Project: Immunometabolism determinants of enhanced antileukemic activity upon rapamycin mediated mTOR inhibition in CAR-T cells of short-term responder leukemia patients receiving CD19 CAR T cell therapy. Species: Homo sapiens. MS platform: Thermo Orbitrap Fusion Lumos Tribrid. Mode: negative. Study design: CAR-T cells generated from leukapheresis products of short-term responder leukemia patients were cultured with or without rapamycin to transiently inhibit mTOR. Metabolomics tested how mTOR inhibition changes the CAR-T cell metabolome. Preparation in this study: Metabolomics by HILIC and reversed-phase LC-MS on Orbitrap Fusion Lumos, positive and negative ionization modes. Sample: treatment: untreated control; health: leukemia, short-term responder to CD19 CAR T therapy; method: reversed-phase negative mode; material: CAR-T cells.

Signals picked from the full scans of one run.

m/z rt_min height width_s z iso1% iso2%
287.2227 12.58 4.2e5 11 - - -
317.0429 12.58 1.6e5 41 - - -
563.3068 12.58 1.0e5 5 - - -
311.0138 12.59 6.1e5 26 - - -
197.0031 12.59 5.9e5 38 - - -
212.9973 12.59 3.7e5 91 - - -
256.1918 12.59 3.6e5 4 - - -
169.0082 12.59 2.6e5 63 - - -
234.9835 12.59 1.9e5 49 - - -
613.0328 12.59 1.4e5 21 - - -
511.0030 12.59 1.3e5 4 - - -
316.9480 12.59 1.2e5 7 - - -
224.9794 12.59 1.2e5 4 - - -
196.9845 12.59 1.1e5 5 - - -
339.1808 12.59 1.0e5 8 - - -
402.9843 12.59 1.0e5 9 - - -
245.0218 12.59 9.7e4 7 - - -
269.1393 12.59 3.5e5 9 - - -
213.1495 12.59 2.0e5 29 - - -
349.0491 12.59 1.3e5 3 - - -
549.0198 12.59 1.2e5 45 - - -
210.9825 12.59 1.1e5 4 - - -
521.0061 12.59 1.1e5 4 - - -
265.0103 12.60 5.7e5 67 - - -
571.0227 12.60 1.3e5 28 - - -
162.9988 12.60 1.2e5 8 - - -
403.1974 12.60 1.1e5 10 - - -
565.0120 12.60 1.1e5 6 - - -
195.0072 12.60 1.0e5 5 - - -
202.9937 12.61 6.6e5 51 - - -
221.0819 12.61 2.5e5 7 - - -
194.9243 12.61 1.1e5 4 - - -
389.0437 12.61 1.1e5 7 - - -
271.0008 12.62 6.1e5 72 - - -
315.0274 12.62 4.0e5 60 - - -
599.0166 12.62 1.2e5 5 - - -
341.1604 12.62 1.1e5 9 - - -
199.1340 12.63 3.6e5 6 - - -
211.0187 12.63 2.7e5 27 - - -
340.0118 12.63 1.3e5 10 - - -
269.0218 12.65 4.4e5 45 - - -
207.0052 12.65 4.3e5 55 - - -
260.9796 12.65 3.1e5 11 - - -
519.0098 12.65 1.3e5 7 - - -
306.0264 12.65 1.0e5 8 - - -
217.0093 12.66 2.3e5 74 - - -
493.2651 12.66 1.5e5 25 - - -
197.1547 12.66 1.1e5 2 - - -
262.9946 12.66 7.1e5 71 - - -
173.1183 12.66 3.2e5 6 - - -
286.9761 12.66 1.5e5 12 - - -
333.1351 12.67 1.1e5 5 - - -
321.0174 12.68 7.0e5 92 - - -
284.9802 12.68 3.1e5 31 - - -
248.9792 12.68 2.9e5 40 - - -
326.1876 12.68 1.4e5 9 - - -
251.0925 12.69 6.3e5 4 - - -
289.0283 12.69 2.7e5 40 - - -
333.1555 12.69 1.1e5 5 - - -
227.1289 12.70 7.0e5 5 - - -
178.9931 12.70 4.2e5 38 - - -
335.0334 12.70 3.7e5 62 - - -
315.1814 12.70 2.4e5 8 - - -
299.0324 12.70 2.3e5 42 - - -
519.0278 12.70 1.5e5 10 - - -
183.1390 12.70 1.4e5 2 - - -
509.0254 12.70 1.3e5 14 - - -
249.0157 12.71 3.4e5 55 - - -
181.0083 12.71 1.4e5 31 - - -
251.0313 12.71 1.2e5 4 - - -
449.0446 12.71 1.1e5 5 - - -
292.9859 12.72 4.7e5 49 - - -
307.1556 12.72 1.7e5 4 - - -
297.0472 12.73 5.6e5 4 - - -
325.2021 12.73 3.7e5 36 - - -
237.0157 12.73 2.4e5 69 - - -
309.1716 12.73 1.7e5 9 - - -
168.9895 12.73 1.2e5 2 - - -
195.0053 12.73 1.1e5 5 - - -
239.0137 12.74 2.0e5 142 - - -
595.0226 12.75 1.3e5 14 - - -
319.0387 12.76 5.8e5 35 - - -
285.0165 12.76 4.5e5 71 - - -
162.9989 12.76 2.4e5 7 - - -
635.0355 12.76 1.4e5 3 - - -
447.0475 12.76 1.2e5 11 - - -
225.1497 12.77 1.4e5 4 - - -
603.0295 12.78 1.2e5 4 - - -
266.1511 12.79 4.8e5 34 - - -
747.5650 12.79 1.3e5 10 - - -
395.0334 12.80 3.3e5 104 - - -
275.0129 12.80 3.2e5 59 - - -
255.1602 12.80 3.0e5 6 - - -
269.1757 12.80 2.4e5 24 - - -
279.0259 12.80 1.8e5 57 - - -
297.0168 12.81 3.8e5 65 - - -
353.1953 12.81 2.1e5 9 - - -
187.1340 12.81 2.0e5 4 - - -
267.1435 12.81 1.7e5 26 - - -
415.2338 12.81 1.3e5 9 - - -
343.0195 12.82 5.8e5 71 - - -
331.2490 12.82 4.8e5 4 - - -
193.0087 12.82 2.0e5 40 - - -
201.0145 12.82 1.7e5 26 - - -
287.1863 12.82 1.6e5 8 - - -
233.0209 12.82 1.3e5 4 - - -
313.0292 12.82 1.3e5 6 - - -
323.0326 12.83 1.6e5 19 - - -
431.2287 12.83 1.5e5 5 - - -
194.9242 12.83 1.5e5 3 - - -
347.0332 12.84 3.8e5 61 - - -
297.0472 12.84 3.3e5 4 - - -
213.0145 12.84 2.3e5 35 - - -
311.0326 12.84 1.6e5 28 - - -
447.0471 12.84 1.6e5 19 - - -
162.9825 12.84 1.5e5 4 - - -
252.9741 12.84 1.4e5 4 - - -
236.9792 12.85 6.6e5 6 - - -
243.0250 12.85 1.6e5 21 - - -
317.0230 12.87 4.9e5 50 - - -
282.9818 12.87 4.5e5 7 - - -
331.0389 12.87 1.9e5 37 - - -
333.0544 12.87 1.8e5 27 - - -
329.2334 12.87 1.8e5 18 - - -
551.0160 12.87 1.6e5 12 - - -
349.0490 12.87 1.5e5 15 - - -
400.9877 12.87 1.3e5 11 - - -
279.1597 12.88 1.6e5 3 - - -
311.1503 12.88 1.4e5 3 - - -
288.9916 12.89 5.8e5 67 - - -
223.0284 12.89 2.5e5 4 - - -
179.0125 12.89 1.2e5 3 - - -
239.0597 12.90 2.6e5 3 - - -
383.9821 12.90 1.9e5 2 - - -
231.1422 12.90 1.3e5 4 - - -
252.9907 12.91 5.5e5 107 - - -
294.9825 12.91 5.1e5 6 - - -
310.9953 12.91 4.5e5 67 - - -
277.0100 12.91 4.4e5 60 - - -
301.0284 12.91 2.6e5 44 - - -
551.0346 12.91 1.4e5 4 - - -
267.0062 12.92 7.1e5 61 - - -
261.0156 12.92 4.8e5 39 - - -
549.0194 12.92 1.7e5 11 - - -
409.0503 12.92 1.6e5 54 - - -
247.0196 12.92 1.5e5 2 - - -
458.9900 12.92 1.4e5 16 - - -
373.0481 12.92 1.3e5 6 - - -
391.1974 12.93 1.3e5 9 - - -
316.9866 12.94 7.2e5 22 - - -
224.9960 12.94 6.9e5 47 - - -
230.9883 12.94 5.9e5 62 - - -
191.1078 12.94 4.8e5 4 - - -
270.2074 12.94 3.2e5 4 - - -
367.0394 12.94 2.9e5 64 - - -
412.9877 12.94 1.4e5 7 - - -
219.0051 12.95 4.7e5 45 - - -
349.0292 12.95 4.2e5 55 - - -
351.0448 12.95 3.9e5 42 - - -
329.0231 12.95 3.5e5 63 - - -
286.9761 12.95 1.6e5 8 - - -
358.0022 12.95 1.4e5 13 - - -
296.9795 12.95 4.4e5 12 - - -
311.1864 12.95 2.3e5 4 - - -
259.0193 12.95 1.9e5 61 - - -
448.3068 12.96 2.8e5 2 - - -
236.0962 12.96 2.0e5 8 - - -
321.0351 12.97 1.7e5 43 - - -
291.0263 12.97 1.5e5 52 - - -
422.9906 12.97 1.5e5 25 - - -
326.1878 12.97 1.3e5 7 - - -
399.2369 12.99 3.4e5 4 - - -
312.1721 12.99 2.5e5 45 - - -
342.9831 13.00 5.5e5 10 - - -
379.0393 13.00 3.2e5 66 - - -
293.0222 13.00 2.8e5 41 - - -
227.0122 13.00 2.5e5 64 - - -
349.0490 13.00 1.3e5 3 - - -
307.0190 13.01 7.1e5 28 - - -
319.0190 13.01 7.0e5 35 - - -
353.0238 13.01 6.7e5 78 - - -
295.0011 13.01 6.3e5 51 - - -
299.0129 13.01 5.6e5 55 - - -
235.0000 13.01 4.9e5 79 - - -
231.0052 13.01 4.9e5 51 - - -
375.0261 13.01 4.7e5 70 - - -
309.0169 13.01 3.8e5 52 - - -
198.9989 13.01 3.0e5 53 - - -
310.9772 13.01 1.8e5 7 - - -
557.0065 13.01 1.4e5 6 - - -
281.0219 13.02 2.9e5 53 - - -
500.2781 13.02 1.6e5 4 - - -
241.1445 13.02 1.5e5 3 - - -
283.1913 13.03 6.7e5 40 - - -
213.1496 13.03 1.7e5 5 - - -
389.0426 13.04 1.8e5 28 - - -
575.0353 13.04 1.4e5 6 - - -
194.9243 13.04 1.4e5 3 - - -
393.0169 13.06 6.8e5 71 - - -
365.0236 13.06 6.7e5 70 - - -
